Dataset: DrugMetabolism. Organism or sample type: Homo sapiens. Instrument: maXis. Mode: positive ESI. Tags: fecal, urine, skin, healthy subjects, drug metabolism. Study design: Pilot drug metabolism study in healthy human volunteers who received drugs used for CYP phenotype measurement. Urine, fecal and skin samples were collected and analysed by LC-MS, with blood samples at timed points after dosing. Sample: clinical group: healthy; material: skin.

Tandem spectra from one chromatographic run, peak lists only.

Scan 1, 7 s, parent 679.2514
Top, above 60% of base peak: 365.1358
High, 25-60%: 366.1378,337.1074
Mid, 5-25%: 338.1099
Low, below 5%: 519.9173,339.1120,243.1000

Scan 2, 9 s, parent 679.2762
Top, above 60% of base peak: 365.1357
High, 25-60%: 337.1058
Mid, 5-25%: 366.1381,338.1035
Low, below 5%: 625.9645,503.1184,365.0917,365.0666,301.2119,150.0618

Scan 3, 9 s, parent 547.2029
Top, above 60% of base peak: 337.1042
Mid, 5-25%: 338.1073,233.0750

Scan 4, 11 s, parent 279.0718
Top, above 60% of base peak: 234.9621
High, 25-60%: 279.0704,251.0792,225.0571,149.0547
Mid, 5-25%: 269.0889,258.9555,216.9508,199.0441,198.9447

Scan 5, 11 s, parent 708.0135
Top, above 60% of base peak: 708.0173,705.9821,602.0197
High, 25-60%: 690.0089
Mid, 5-25%: 688.0013,685.9603,603.0184,582.0110,558.8754,460.8893

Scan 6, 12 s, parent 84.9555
Top, above 60% of base peak: 84.9553
Low, below 5%: 84.9090

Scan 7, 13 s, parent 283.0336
Top, above 60% of base peak: 192.0543
High, 25-60%: 183.0491
Mid, 5-25%: 281.0709,272.0617,203.0386,201.0594,193.0506,184.0490,162.0425,153.0389

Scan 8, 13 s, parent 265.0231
Top, above 60% of base peak: 248.1118
Mid, 5-25%: 265.0222,249.1157,230.1036,195.0177,192.0519,189.0042,182.0779,177.0051,162.9891

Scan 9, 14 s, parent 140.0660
Top, above 60% of base peak: 140.0656
Mid, 5-25%: 121.0373,114.0865
Low, below 5%: 137.0210,131.0264,128.0274,125.0384,122.0440,122.0146,95.0582

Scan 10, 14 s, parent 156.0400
Top, above 60% of base peak: 156.0393
High, 25-60%: 110.0684
Mid, 5-25%: 112.0508
Low, below 5%: 147.0268,135.0254,130.0596,128.0237,111.0184,85.0241,84.0129

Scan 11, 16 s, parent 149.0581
Top, above 60% of base peak: 149.0572
Mid, 5-25%: 130.0485,105.0317,102.0499
Low, below 5%: 140.0065,131.0346,106.0428,93.0115,84.0388,75.0365

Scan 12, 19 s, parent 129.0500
Top, above 60% of base peak: 129.0499
High, 25-60%: 84.0400
Low, below 5%: 112.0843

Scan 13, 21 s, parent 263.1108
Top, above 60% of base peak: 263.1082
Mid, 5-25%: 244.1180,217.0072,174.9860,144.9827,132.1022,132.0644,130.0502,128.0697,105.0326

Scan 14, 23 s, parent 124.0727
Top, above 60% of base peak: 124.0729
Mid, 5-25%: 113.0141,97.0277

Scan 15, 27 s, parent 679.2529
Top, above 60% of base peak: 365.1352,337.1041
High, 25-60%: 366.1342,338.1091
Mid, 5-25%: 399.1613,358.0658,281.0263,263.0594,258.0382,255.0820

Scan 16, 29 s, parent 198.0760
Top, above 60% of base peak: 198.0725
Mid, 5-25%: 170.0371,152.0786,141.9341,134.0328,133.0208,126.0888,116.8689,110.0678,105.0297

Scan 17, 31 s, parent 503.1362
Top, above 60% of base peak: 503.1374
High, 25-60%: 341.0837
Mid, 5-25%: 388.8510,338.1338,337.0448,327.0386,296.0958,262.1124,260.0654,231.0373

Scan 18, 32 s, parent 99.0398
Top, above 60% of base peak: 99.0404
Mid, 5-25%: 82.0380

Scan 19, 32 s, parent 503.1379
Top, above 60% of base peak: 503.1357
High, 25-60%: 341.0849
Mid, 5-25%: 387.0991,355.0687,342.0962,289.0616
Low, below 5%: 381.1021,341.0061,210.0722,105.0361

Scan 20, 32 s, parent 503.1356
Top, above 60% of base peak: 503.1339
High, 25-60%: 341.0790
Mid, 5-25%: 358.0260,350.2620,342.0830,287.0351,282.1818,281.0247,271.0442,164.9718

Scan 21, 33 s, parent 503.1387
Top, above 60% of base peak: 503.1355
Mid, 5-25%: 341.0881,260.0618
Low, below 5%: 501.1187,401.0261,375.0681,373.0465,325.0744,199.0862,178.0212

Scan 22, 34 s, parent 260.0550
Top, above 60% of base peak: 214.9337,209.0382,207.0727,173.0090,169.0127,149.0952,148.0476,112.0237,98.9723
High, 25-60%: 202.0096

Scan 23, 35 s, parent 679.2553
Top, above 60% of base peak: 365.1375
High, 25-60%: 337.1060
Mid, 5-25%: 367.1555,366.1387,338.1086
Low, below 5%: 491.0368

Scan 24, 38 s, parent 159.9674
Top, above 60% of base peak: 159.9682
High, 25-60%: 141.9541,90.9419
Mid, 5-25%: 142.9993,142.0891,141.0823,131.9735,113.9583,113.0563,97.9670

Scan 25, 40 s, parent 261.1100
Top, above 60% of base peak: 261.1104
Mid, 5-25%: 251.0802,244.9804,233.1166,229.1217,216.1378,215.0285,204.9961,181.0018,121.0975

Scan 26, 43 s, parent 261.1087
Top, above 60% of base peak: 261.1101
Mid, 5-25%: 227.1618,226.1153,189.0737,180.0630,169.9847,160.9691,149.0084,127.0740,96.0397

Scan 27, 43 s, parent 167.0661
Top, above 60% of base peak: 167.0655
Mid, 5-25%: 148.0207,133.0478,125.0807,124.1120,119.0242,105.0316,84.9544

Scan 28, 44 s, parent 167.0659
Top, above 60% of base peak: 167.0670
Mid, 5-25%: 165.0423,163.0270,160.0251,156.0117,151.0433,121.0196,105.0311,102.9682,79.0542

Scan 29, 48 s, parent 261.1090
Top, above 60% of base peak: 261.1099
Mid, 5-25%: 245.0868,242.1399,225.1137,215.0093,198.1344,196.0434,194.9418,153.0917,105.0304

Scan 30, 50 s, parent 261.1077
Top, above 60% of base peak: 261.1109
Mid, 5-25%: 243.2376,222.0365,218.1306,218.1179,216.1205,215.0188,200.9968,169.9966,142.9340
